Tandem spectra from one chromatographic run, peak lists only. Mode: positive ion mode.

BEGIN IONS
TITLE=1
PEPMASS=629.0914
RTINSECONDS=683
233.174 36
283.262 100
313.195 34
389.248 41
447.290 67
505.325 35
621.415 39
625.493 39
626.502 50
629.090 98
END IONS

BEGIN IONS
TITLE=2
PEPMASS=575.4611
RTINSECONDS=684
133.087 15
133.102 14
227.197 100
261.109 15
261.152 19
262.147 15
319.231 15
365.132 32
573.399 19
575.466 54
END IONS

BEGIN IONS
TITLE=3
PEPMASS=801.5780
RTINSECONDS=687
117.089 13
175.129 12
226.951 15
227.196 17
261.229 13
273.189 12
745.523 12
797.609 17
799.572 36
801.582 100
END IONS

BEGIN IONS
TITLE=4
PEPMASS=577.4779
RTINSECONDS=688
95.084 9
183.105 7
227.200 100
228.201 11
321.235 14
337.103 14
338.104 8
365.132 8
575.469 20
577.475 63
END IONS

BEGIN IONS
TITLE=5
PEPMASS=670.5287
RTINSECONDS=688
167.106 7
323.258 17
343.216 14
361.229 7
365.138 15
599.467 14
667.493 8
667.529 8
667.568 7
670.529 100
END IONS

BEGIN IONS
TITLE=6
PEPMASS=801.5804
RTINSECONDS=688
81.072 15
158.969 14
175.134 36
227.201 12
342.211 12
599.467 13
599.495 14
744.870 12
799.568 41
801.588 100
END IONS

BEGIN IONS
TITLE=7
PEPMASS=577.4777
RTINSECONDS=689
183.101 14
227.199 100
228.208 15
261.109 7
319.216 18
337.105 13
365.134 7
575.390 8
575.467 36
577.476 46
END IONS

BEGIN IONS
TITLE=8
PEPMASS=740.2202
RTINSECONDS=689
117.092 39
157.122 49
175.132 100
233.174 54
244.163 21
447.296 34
505.337 43
621.411 31
679.459 21
737.499 21
END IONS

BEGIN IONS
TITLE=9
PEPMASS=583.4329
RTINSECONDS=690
105.071 6
271.129 6
279.235 7
299.160 13
300.168 10
307.264 7
311.198 7
580.499 7
581.473 100
583.425 19
END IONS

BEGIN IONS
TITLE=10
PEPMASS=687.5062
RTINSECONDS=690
109.100 4
237.248 4
343.215 4
401.227 100
401.294 4
402.230 23
403.241 15
684.493 6
685.500 52
687.502 14
END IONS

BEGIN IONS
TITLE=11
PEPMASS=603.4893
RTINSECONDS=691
209.117 9
283.255 9
291.150 16
319.188 100
320.190 10
321.195 9
344.220 9
365.138 15
601.480 60
603.492 59
END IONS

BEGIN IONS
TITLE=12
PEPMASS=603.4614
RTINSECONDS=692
283.249 5
317.166 7
319.187 100
319.228 10
320.191 11
321.242 5
365.131 10
601.453 14
601.484 14
603.458 18
END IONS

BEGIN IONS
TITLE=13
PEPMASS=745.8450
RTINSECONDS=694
117.092 71
175.131 81
244.165 68
309.279 100
380.246 58
447.293 82
505.331 83
621.408 63
679.461 73
743.532 61
END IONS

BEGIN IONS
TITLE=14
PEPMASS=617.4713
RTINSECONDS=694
227.199 100
228.204 5
255.234 4
307.183 6
309.279 16
310.279 4
311.294 8
319.188 17
615.458 7
617.474 5
END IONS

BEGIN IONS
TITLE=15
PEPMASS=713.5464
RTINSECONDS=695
233.081 17
279.277 15
403.250 17
429.254 28
643.465 30
709.586 17
710.587 32
711.525 21
711.551 24
713.541 100
END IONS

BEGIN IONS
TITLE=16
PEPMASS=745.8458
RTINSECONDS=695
117.090 89
186.124 69
233.175 100
389.252 83
447.294 68
467.307 66
505.339 74
679.462 71
737.502 93
743.536 69
END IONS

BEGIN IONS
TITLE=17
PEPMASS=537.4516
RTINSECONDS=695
95.092 9
137.064 9
206.155 7
226.874 7
229.207 9
259.125 7
260.243 7
282.279 16
535.456 8
537.448 100
END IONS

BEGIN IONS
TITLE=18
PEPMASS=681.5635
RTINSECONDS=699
283.263 3
284.265 7
337.102 46
338.107 7
365.136 100
366.139 23
367.148 3
401.227 3
679.550 7
681.564 48
END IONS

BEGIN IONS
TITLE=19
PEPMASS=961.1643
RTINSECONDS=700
117.089 30
159.142 29
175.134 43
233.176 31
244.168 38
291.212 24
958.198 37
958.686 100
959.184 31
961.167 71
END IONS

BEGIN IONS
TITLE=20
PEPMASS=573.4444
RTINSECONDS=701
183.139 3
227.199 100
261.105 5
261.145 30
283.256 4
317.209 4
337.107 7
365.134 3
571.433 7
573.447 12
END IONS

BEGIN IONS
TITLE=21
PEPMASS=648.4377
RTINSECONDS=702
233.174 8
337.104 100
338.105 6
389.247 6
409.262 5
447.288 7
505.330 5
563.378 6
622.418 5
648.440 15
END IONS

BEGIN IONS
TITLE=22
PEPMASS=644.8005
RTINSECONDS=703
117.090 76
175.133 100
186.127 56
233.176 43
389.251 42
447.288 71
448.294 29
505.334 38
563.371 39
621.414 41
END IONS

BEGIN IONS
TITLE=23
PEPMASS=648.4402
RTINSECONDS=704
117.092 7
337.103 100
338.105 14
389.249 8
447.292 17
505.335 17
563.372 9
621.420 13
645.454 10
648.438 27
END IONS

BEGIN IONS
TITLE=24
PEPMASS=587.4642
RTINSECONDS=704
261.145 8
275.161 69
276.167 7
283.262 100
284.269 16
301.180 15
303.190 21
304.199 10
585.447 10
587.460 22
END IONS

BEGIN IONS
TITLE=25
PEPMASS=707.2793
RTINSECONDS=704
133.088 5
146.104 4
227.199 10
243.098 5
309.279 6
311.292 15
312.295 5
365.134 100
366.135 26
703.545 5
END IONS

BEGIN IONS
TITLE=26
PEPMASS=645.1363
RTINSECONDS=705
117.090 54
157.121 51
175.133 77
233.174 73
291.215 68
389.247 83
447.296 90
505.332 100
563.374 72
621.417 44
END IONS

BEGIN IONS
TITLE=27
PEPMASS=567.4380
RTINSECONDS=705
147.114 4
163.110 5
193.120 8
283.166 100
284.171 12
285.182 4
333.190 5
511.565 6
565.487 5
567.441 29
END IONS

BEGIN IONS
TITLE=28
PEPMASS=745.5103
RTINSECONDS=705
157.121 50
175.132 52
186.122 57
337.104 52
389.250 49
447.297 67
505.338 57
621.412 48
679.461 53
745.512 100
END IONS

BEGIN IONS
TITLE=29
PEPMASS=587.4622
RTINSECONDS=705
183.112 4
275.160 52
276.166 15
283.262 100
284.267 27
301.175 7
303.193 27
304.198 6
585.449 10
587.461 15
END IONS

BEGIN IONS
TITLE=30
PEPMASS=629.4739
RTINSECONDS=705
283.263 100
284.261 8
317.172 39
318.179 8
345.200 10
471.378 8
626.503 33
627.470 9
627.500 17
629.475 31
END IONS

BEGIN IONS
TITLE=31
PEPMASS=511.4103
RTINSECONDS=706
107.084 5
148.012 5
211.142 5
227.140 100
228.140 14
229.152 5
240.264 7
307.258 5
422.464 13
511.410 34
END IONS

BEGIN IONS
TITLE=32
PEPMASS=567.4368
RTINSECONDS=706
133.085 11
162.138 6
226.949 9
282.274 7
283.164 100
284.172 24
309.189 6
337.103 7
499.380 7
567.429 39
END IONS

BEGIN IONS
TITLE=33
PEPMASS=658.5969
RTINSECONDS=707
133.086 5
309.277 100
310.277 12
311.290 47
312.297 9
345.203 7
373.251 7
375.250 14
376.250 8
387.249 8
END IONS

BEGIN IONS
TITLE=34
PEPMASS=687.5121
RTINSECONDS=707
331.195 4
338.307 4
361.227 5
401.230 100
402.234 25
403.241 19
404.247 4
684.536 6
685.501 39
687.513 16
END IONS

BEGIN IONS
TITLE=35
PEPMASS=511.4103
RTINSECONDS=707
101.058 4
133.101 4
135.117 5
227.138 100
228.140 22
229.149 4
238.047 5
240.266 12
422.468 10
511.413 26
END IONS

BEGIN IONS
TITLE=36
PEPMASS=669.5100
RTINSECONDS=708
141.088 11
365.135 21
367.353 13
385.233 100
386.239 21
387.240 15
648.437 11
666.575 27
667.571 16
669.514 83
END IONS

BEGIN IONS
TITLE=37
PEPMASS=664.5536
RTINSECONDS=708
125.096 16
135.117 21
167.108 23
209.109 15
227.200 85
283.262 22
311.293 21
312.304 45
365.137 24
664.552 100
END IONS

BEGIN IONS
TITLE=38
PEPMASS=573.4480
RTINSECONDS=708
227.200 100
233.113 38
261.146 6
283.263 13
284.271 6
291.190 20
292.197 5
337.098 8
571.447 6
573.447 17
END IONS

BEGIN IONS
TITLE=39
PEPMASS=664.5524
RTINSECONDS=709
125.095 33
167.106 41
173.097 29
183.102 40
209.122 29
227.197 62
312.293 100
325.193 34
365.135 69
383.216 32
END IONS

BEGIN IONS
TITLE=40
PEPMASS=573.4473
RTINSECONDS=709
227.200 100
233.117 19
234.116 6
261.147 8
263.161 6
283.269 16
284.268 5
291.195 14
337.104 6
573.452 32
END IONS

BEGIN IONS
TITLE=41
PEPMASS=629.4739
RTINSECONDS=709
283.261 100
284.264 25
317.173 70
318.169 23
319.188 41
325.272 18
471.373 19
626.493 18
627.484 24
629.465 15
END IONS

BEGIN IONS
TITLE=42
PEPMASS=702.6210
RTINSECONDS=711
277.217 11
309.276 100
310.287 25
311.290 36
337.100 9
365.138 26
637.472 9
699.550 30
700.521 10
702.626 12
END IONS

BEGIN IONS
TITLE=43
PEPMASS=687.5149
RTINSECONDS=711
131.083 10
283.267 14
401.227 58
402.242 15
403.243 100
404.251 31
405.256 12
684.542 14
685.499 54
687.511 32
END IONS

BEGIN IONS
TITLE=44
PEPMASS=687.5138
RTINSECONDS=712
123.044 12
283.261 14
401.231 59
402.236 17
403.240 100
404.245 35
684.558 24
685.493 17
685.542 29
687.519 51
END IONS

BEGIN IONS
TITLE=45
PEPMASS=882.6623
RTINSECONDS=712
189.122 10
195.146 12
226.951 19
338.262 10
516.303 10
567.443 12
879.668 15
880.658 25
880.740 17
882.655 100
END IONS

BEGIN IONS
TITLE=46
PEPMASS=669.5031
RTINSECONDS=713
263.128 22
365.135 34
385.233 95
386.234 32
387.222 20
389.225 25
666.579 33
667.502 27
667.567 24
669.494 100
END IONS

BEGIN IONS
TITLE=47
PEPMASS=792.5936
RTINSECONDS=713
97.071 5
194.124 5
282.257 5
353.237 4
481.336 5
493.369 6
496.322 5
624.433 5
746.161 5
792.600 100
END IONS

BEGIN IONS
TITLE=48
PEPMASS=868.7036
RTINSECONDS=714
154.056 9
185.130 9
205.088 9
255.232 100
256.231 18
283.267 13
583.428 13
686.469 9
865.684 26
866.676 37
END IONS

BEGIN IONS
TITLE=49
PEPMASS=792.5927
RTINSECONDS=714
124.088 3
147.119 4
228.812 3
267.156 3
283.267 3
491.379 3
517.857 3
789.588 4
790.583 5
792.595 100
END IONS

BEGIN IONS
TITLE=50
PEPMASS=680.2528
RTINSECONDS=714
227.198 6
243.100 3
255.229 3
283.260 13
284.258 3
337.103 45
338.108 11
365.134 100
366.138 28
678.582 3
END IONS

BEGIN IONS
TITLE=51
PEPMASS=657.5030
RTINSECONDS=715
309.275 100
310.281 23
311.290 33
345.199 37
371.255 44
373.229 26
403.244 23
511.408 23
655.510 33
657.506 42
END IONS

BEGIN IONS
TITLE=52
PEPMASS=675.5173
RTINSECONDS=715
195.114 5
283.262 33
284.266 8
307.260 7
309.273 8
337.103 40
365.133 100
389.226 7
673.499 18
675.522 23
END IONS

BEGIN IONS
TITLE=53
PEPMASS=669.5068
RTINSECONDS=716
235.130 10
325.213 15
365.135 22
385.233 100
386.242 25
648.106 9
648.436 15
666.570 32
667.572 16
669.506 45
END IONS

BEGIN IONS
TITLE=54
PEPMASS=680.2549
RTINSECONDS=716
227.201 4
255.235 2
283.261 15
284.273 4
337.103 52
338.104 11
365.134 100
366.140 26
367.134 3
677.504 2
END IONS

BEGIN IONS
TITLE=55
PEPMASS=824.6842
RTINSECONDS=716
133.100 14
175.133 16
221.117 14
255.230 100
256.231 15
283.267 16
822.561 13
822.661 14
822.904 14
824.683 36
END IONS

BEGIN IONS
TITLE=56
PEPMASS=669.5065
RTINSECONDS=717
263.131 8
365.132 14
385.235 100
386.241 17
648.449 9
648.785 7
666.576 30
667.560 18
667.786 9
669.505 53
END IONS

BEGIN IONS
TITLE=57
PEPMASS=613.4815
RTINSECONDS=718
175.074 9
301.177 61
309.277 100
310.283 21
311.293 21
327.200 12
329.206 30
330.208 9
338.115 11
613.481 37
END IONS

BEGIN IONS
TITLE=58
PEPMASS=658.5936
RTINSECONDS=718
309.233 9
309.275 100
310.277 22
311.290 39
371.252 27
372.262 17
373.232 30
511.419 10
642.456 9
655.529 23
END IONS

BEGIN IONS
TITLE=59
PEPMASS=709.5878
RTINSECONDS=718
175.131 5
296.272 6
365.133 100
366.136 40
397.271 8
401.229 6
453.293 12
555.434 7
707.577 21
709.588 29
END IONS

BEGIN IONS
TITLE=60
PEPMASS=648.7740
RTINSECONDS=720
291.216 5
337.103 100
338.110 11
389.248 7
409.260 5
438.785 7
447.290 9
505.330 8
563.371 9
648.774 13
END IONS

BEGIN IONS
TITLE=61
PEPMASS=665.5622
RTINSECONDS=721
227.204 12
269.247 7
311.293 9
325.195 8
365.138 16
385.238 13
445.277 11
497.856 8
663.550 100
665.565 73
END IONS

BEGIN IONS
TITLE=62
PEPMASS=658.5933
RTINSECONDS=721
133.085 6
193.088 9
309.276 100
310.282 18
311.290 71
343.177 7
345.198 9
371.251 8
373.234 28
655.510 11
END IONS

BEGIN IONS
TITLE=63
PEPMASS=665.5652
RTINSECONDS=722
135.119 10
337.108 7
342.220 8
365.132 7
385.234 14
441.316 7
445.263 9
583.395 6
663.553 87
665.567 100
END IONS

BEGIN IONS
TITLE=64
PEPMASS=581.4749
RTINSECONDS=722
80.051 9
262.253 17
263.271 10
271.169 10
337.097 10
433.302 10
544.500 8
579.354 9
579.492 21
581.480 100
END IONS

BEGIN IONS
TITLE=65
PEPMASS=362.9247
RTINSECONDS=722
90.976 25
105.033 100
106.034 10
139.071 11
158.960 38
163.075 78
163.110 12
164.081 23
243.095 20
321.172 9
END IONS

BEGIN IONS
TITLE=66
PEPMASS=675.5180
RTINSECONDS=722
171.115 4
283.262 20
307.265 7
337.105 37
365.136 100
389.232 5
389.252 4
395.261 5
673.518 8
675.522 24
END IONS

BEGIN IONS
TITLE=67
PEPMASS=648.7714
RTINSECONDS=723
117.091 5
175.140 3
233.176 3
283.270 2
337.103 100
338.107 13
496.327 2
563.378 3
622.422 3
648.766 8
END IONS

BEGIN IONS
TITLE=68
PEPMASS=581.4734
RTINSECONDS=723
151.153 8
182.124 8
185.127 10
197.131 11
254.292 9
262.251 45
301.187 7
337.107 8
579.494 39
581.476 100
END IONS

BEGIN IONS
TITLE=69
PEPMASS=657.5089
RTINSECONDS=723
251.235 6
309.278 100
310.285 7
311.294 24
345.238 11
351.295 7
371.256 10
373.234 9
655.491 10
657.507 10
END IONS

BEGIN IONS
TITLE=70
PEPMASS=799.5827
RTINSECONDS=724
117.090 61
175.135 100
215.143 32
233.174 52
447.293 36
467.306 38
505.339 39
563.370 25
737.511 34
797.588 49
END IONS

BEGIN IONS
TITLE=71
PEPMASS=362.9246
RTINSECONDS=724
105.033 78
105.055 14
105.101 12
158.962 16
163.074 100
178.979 9
243.100 35
249.137 10
317.172 9
360.203 10
END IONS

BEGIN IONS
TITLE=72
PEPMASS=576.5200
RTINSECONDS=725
111.120 11
114.069 10
158.972 9
227.200 100
235.129 32
252.103 10
261.118 14
283.262 12
337.095 17
574.466 8
END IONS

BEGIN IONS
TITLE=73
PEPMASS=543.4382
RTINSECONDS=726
101.061 9
259.168 100
260.175 14
261.173 11
283.260 42
284.266 9
337.120 12
527.390 9
528.395 8
543.445 19
END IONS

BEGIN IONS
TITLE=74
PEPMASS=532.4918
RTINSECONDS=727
96.087 6
137.093 7
158.961 5
161.098 5
177.130 9
189.164 9
226.945 11
227.198 100
228.207 10
530.377 5
END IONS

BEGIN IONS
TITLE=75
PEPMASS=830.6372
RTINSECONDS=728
99.085 37
107.085 36
180.105 37
231.160 38
337.100 71
761.566 38
762.507 40
827.579 38
827.688 54
830.628 100
END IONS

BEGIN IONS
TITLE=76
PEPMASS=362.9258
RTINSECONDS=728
105.033 100
105.076 7
106.035 15
163.075 67
164.081 14
164.919 8
185.137 8
235.160 8
244.035 7
361.195 7
END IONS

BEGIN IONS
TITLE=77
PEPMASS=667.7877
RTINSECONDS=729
157.103 19
365.129 29
389.246 33
447.297 19
496.328 22
511.409 38
512.410 17
621.423 19
665.564 100
667.787 53
END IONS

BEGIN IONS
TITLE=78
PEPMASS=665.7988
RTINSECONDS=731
117.090 41
157.121 35
175.132 40
233.173 32
389.249 40
438.288 20
447.291 44
505.331 26
563.372 29
663.550 100
END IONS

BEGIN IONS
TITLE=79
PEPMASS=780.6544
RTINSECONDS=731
255.231 100
256.235 16
257.231 6
283.261 12
297.275 6
299.257 8
387.306 9
497.314 9
777.597 10
778.575 6
END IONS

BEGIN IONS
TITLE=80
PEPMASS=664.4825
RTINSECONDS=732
117.090 63
175.131 100
233.173 98
389.250 37
409.264 34
438.288 43
447.289 56
505.331 82
563.366 40
621.418 42
END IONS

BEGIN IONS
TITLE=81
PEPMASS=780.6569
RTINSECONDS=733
95.048 4
146.983 4
211.088 3
255.230 100
256.231 15
283.262 4
315.294 4
777.593 3
778.592 3
778.631 5
END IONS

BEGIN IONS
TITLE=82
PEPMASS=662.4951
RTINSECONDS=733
117.091 60
157.123 58
175.132 72
233.172 100
309.277 52
311.292 96
389.252 58
447.290 50
505.336 64
621.417 74
END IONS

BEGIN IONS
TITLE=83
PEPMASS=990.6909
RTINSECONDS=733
157.128 16
175.132 18
215.147 18
302.205 17
506.340 22
987.205 38
987.707 100
988.223 25
988.697 21
990.695 34
END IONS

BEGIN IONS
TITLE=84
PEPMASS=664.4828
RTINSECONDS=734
117.090 100
175.136 47
186.124 55
233.174 57
291.216 36
389.256 45
447.288 47
505.333 76
563.377 82
621.416 48
END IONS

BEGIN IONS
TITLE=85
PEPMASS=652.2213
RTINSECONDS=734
175.129 1
189.163 2
296.190 1
337.103 100
338.107 18
339.118 1
369.234 1
505.333 1
649.561 1
650.488 1
END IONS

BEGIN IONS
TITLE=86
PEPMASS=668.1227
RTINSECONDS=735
117.091 38
175.133 32
389.251 42
447.291 59
467.305 43
505.329 52
621.415 40
665.561 73
666.566 37
668.124 100
END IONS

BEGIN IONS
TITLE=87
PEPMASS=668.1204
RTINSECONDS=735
117.090 66
175.129 45
186.124 56
389.247 67
409.269 41
438.288 54
447.291 77
506.338 40
665.568 94
668.115 100
END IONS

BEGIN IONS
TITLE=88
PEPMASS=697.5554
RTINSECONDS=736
127.086 5
383.219 8
387.246 20
409.259 6
412.253 5
417.252 6
632.466 6
680.618 5
695.567 25
697.554 100
END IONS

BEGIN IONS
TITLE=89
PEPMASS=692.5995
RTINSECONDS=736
107.087 7
255.231 100
283.261 16
297.279 17
298.281 8
309.275 8
465.370 6
667.447 7
667.778 16
690.549 11
END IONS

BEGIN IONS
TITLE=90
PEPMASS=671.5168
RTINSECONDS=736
195.097 21
263.128 22
387.246 100
602.514 54
667.464 22
667.791 84
668.122 85
668.461 39
669.124 38
671.520 94
END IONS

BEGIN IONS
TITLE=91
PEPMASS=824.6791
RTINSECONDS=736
158.964 15
255.231 100
256.234 15
304.276 10
322.212 12
668.139 11
779.592 12
780.591 10
822.642 14
824.678 29
END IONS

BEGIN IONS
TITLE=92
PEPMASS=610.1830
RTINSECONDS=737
167.053 48
239.093 87
266.999 19
285.008 68
299.062 53
303.019 37
309.279 32
355.070 100
356.064 47
607.516 25
END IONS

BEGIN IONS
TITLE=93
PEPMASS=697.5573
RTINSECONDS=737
113.063 8
311.295 6
337.103 14
389.229 6
412.256 7
628.523 6
631.464 11
694.591 7
695.576 18
697.559 100
END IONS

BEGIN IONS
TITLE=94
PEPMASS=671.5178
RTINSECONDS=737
226.954 15
387.248 100
602.518 15
603.515 15
667.456 17
667.784 84
668.128 40
668.453 41
668.785 19
671.519 38
END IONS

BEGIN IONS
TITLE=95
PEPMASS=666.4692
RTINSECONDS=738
117.090 75
175.132 86
186.122 52
233.174 91
389.253 55
447.290 100
505.335 77
563.376 78
621.417 78
663.550 51
END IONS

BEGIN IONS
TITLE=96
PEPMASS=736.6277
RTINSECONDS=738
115.076 5
117.090 4
183.209 4
255.231 100
256.236 14
283.262 13
298.278 6
496.320 4
733.557 5
736.621 10
END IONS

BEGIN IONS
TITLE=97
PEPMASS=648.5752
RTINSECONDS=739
133.088 3
183.100 2
255.229 23
256.236 6
297.279 7
298.275 4
333.177 2
337.103 100
338.106 20
361.235 2
END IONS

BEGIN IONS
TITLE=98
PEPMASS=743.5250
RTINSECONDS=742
117.092 23
157.123 16
175.133 21
233.174 18
438.280 15
467.312 19
621.421 11
679.481 9
739.561 9
741.587 100
END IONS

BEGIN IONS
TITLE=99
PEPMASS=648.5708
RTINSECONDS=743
167.110 2
255.230 17
256.233 3
283.261 3
297.277 2
299.248 2
307.194 2
337.103 100
338.109 11
365.132 2
END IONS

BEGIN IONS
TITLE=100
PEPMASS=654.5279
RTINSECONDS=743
309.273 4
337.104 100
338.108 29
369.241 14
370.244 5
371.254 3
651.488 3
651.553 12
652.558 7
654.534 19
END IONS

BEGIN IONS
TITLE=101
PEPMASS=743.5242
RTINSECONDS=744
175.132 40
215.145 13
226.950 12
233.172 20
313.193 12
447.289 18
505.331 19
525.845 18
737.504 13
741.587 100
END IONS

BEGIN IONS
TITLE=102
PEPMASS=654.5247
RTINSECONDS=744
329.204 4
331.227 3
337.104 100
338.106 42
339.107 10
343.228 3
369.239 10
447.292 5
651.573 3
652.558 3
END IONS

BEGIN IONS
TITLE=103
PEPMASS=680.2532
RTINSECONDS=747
153.091 3
283.260 4
337.104 50
338.106 7
365.136 100
366.138 30
367.138 2
677.452 2
677.624 3
678.619 2
END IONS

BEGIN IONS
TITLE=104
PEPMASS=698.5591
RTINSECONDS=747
161.020 7
226.951 11
383.221 8
593.349 8
627.435 8
662.602 10
681.631 9
695.561 25
696.585 13
698.559 100
END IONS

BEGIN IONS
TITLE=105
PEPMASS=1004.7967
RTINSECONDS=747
123.042 6
151.109 6
158.969 6
285.267 6
287.146 6
287.185 6
309.277 100
310.278 15
1002.661 6
1004.794 30
END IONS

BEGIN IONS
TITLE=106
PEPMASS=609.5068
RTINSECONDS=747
183.097 7
226.951 11
239.131 7
267.153 7
283.258 6
327.201 9
337.096 7
607.492 18
607.520 25
609.505 100
END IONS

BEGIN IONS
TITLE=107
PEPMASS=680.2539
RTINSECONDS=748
243.097 3
283.267 3
337.103 54
338.107 11
339.099 2
365.081 2
365.135 100
365.266 2
366.137 30
367.140 5
END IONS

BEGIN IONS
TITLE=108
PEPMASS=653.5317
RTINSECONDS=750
183.102 2
337.103 100
338.108 25
339.109 3
367.228 2
369.236 3
371.252 3
372.256 2
651.546 12
653.532 44
END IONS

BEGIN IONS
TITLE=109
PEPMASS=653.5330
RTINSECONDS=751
195.103 2
255.232 3
284.260 2
317.176 3
337.103 100
338.108 21
339.108 3
651.505 2
651.556 5
653.532 35
END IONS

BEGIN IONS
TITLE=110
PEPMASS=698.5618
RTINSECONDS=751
283.259 11
387.243 10
560.500 13
560.530 10
561.506 10
695.559 17
695.587 21
696.541 24
696.584 29
698.562 100
END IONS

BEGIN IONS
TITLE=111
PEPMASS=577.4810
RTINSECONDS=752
107.082 8
235.133 17
261.108 23
337.097 17
338.095 9
365.129 12
366.145 9
575.414 17
575.498 13
577.478 100
END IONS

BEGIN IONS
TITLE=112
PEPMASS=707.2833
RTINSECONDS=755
365.135 100
366.138 31
495.267 14
496.258 7
551.331 16
607.389 12
608.391 10
639.489 8
663.457 9
664.448 9
END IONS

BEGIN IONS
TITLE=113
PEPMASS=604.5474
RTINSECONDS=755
83.085 7
139.074 6
255.230 100
256.231 12
269.251 5
283.256 19
319.222 6
365.131 20
438.298 7
496.320 6
END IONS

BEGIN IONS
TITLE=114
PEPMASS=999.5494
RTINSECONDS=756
158.967 2
233.181 2
235.160 2
337.103 100
338.106 12
339.106 5
685.439 11
686.443 4
997.688 2
997.744 2
END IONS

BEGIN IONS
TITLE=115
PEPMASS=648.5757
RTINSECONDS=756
155.094 2
195.124 2
255.231 72
256.233 7
283.261 7
309.278 4
319.184 3
337.104 100
337.169 2
338.106 14
END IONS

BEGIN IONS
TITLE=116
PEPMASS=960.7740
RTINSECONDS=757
157.120 3
226.951 4
304.187 3
306.190 3
309.278 100
310.283 15
311.288 7
335.294 4
958.677 3
960.772 20
END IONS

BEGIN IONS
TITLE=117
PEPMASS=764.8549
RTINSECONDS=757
117.091 87
215.147 57
233.175 47
273.187 54
447.301 46
505.327 86
621.413 49
679.470 48
762.560 57
764.858 100
END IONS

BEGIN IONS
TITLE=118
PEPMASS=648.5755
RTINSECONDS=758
95.095 2
125.095 2
255.231 69
256.233 11
264.267 2
283.259 8
297.277 3
319.186 2
337.103 100
338.106 10
END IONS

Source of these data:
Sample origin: Homo sapiens
MS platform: maXis
Study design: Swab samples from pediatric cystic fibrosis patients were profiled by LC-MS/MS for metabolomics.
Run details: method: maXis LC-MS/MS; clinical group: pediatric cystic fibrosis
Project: Pediatric CF samples
